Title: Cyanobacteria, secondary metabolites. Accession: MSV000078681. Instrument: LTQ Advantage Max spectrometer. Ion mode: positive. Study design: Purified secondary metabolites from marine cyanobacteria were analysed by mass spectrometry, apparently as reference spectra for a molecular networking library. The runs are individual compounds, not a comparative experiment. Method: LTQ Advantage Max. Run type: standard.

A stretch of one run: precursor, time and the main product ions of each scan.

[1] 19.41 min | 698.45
499.674	8
531.578	10
562.680	7
574.942	11
576.772	7
582.016	6
583.699	27
584.421	17
629.806	11
633.140	38
633.863	9
637.360	11
648.199	100
649.002	25
653.099	7
668.714	6
679.256	9
688.593	11

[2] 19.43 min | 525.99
286.917	16
302.360	23
316.045	19
317.228	50
318.967	22
319.752	16
320.913	24
386.920	26
398.224	20
418.041	16
451.880	30
453.035	20
462.939	29
467.544	15
494.125	19
507.455	57
508.127	83
508.909	100

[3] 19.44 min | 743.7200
372.673	50
428.509	98
491.144	75
542.659	45
597.677	54
599.053	86
608.167	60
619.707	50
620.969	74
644.581	55
650.021	44
669.145	81
671.716	75
677.886	39
678.888	100
707.129	41
719.300	49
734.686	73

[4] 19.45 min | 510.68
207.826	19
227.174	35
248.228	19
276.285	46
277.893	100
291.915	18
304.191	25
310.276	18
320.250	16
406.398	32
411.409	27
413.921	68
415.755	19
455.256	32
466.371	22
492.156	40
493.510	20
500.961	16

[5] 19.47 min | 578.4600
241.110	14
295.035	5
336.058	4
338.163	55
339.259	8
393.257	6
422.253	18
423.206	4
560.297	100
561.314	24

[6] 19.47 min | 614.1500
227.149	66
271.097	5
358.420	3
542.254	4
556.253	13
596.951	100

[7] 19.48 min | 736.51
316.139	59
320.383	33
456.525	42
474.315	46
490.266	28
498.230	50
520.332	24
563.256	31
607.194	25
630.482	70
638.232	34
655.229	36
663.258	55
665.122	38
670.670	100
715.149	30
717.623	67
718.503	66

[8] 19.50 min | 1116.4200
362.187	41
480.371	69
486.190	52
507.315	39
536.120	34
545.178	100
554.334	44
765.685	40
798.962	62
818.600	28
853.397	37
915.469	59
944.325	55
1043.108	48
1060.306	42
1084.132	30
1097.705	57
1098.638	59

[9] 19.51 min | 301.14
165.981	100
167.039	9
184.040	17
198.059	5
268.008	9
269.111	10

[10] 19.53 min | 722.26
396.113	27
466.167	20
538.034	44
559.346	20
561.248	19
564.372	100
572.775	27
580.324	19
585.755	29
599.786	37
606.243	19
699.720	34
700.712	37
703.121	24
704.642	80
705.361	56
711.891	50
712.682	35

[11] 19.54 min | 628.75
314.167	54
365.751	35
422.292	41
423.244	45
469.166	34
491.737	37
492.790	100
506.655	32
515.502	83
537.040	59
539.567	64
543.656	54
555.280	92
563.875	35
564.890	35
566.910	45
617.233	50
619.770	56

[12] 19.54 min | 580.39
241.022	5
337.254	3
338.163	21
339.170	21
394.086	4
422.132	6
423.212	10
561.295	100
562.361	17
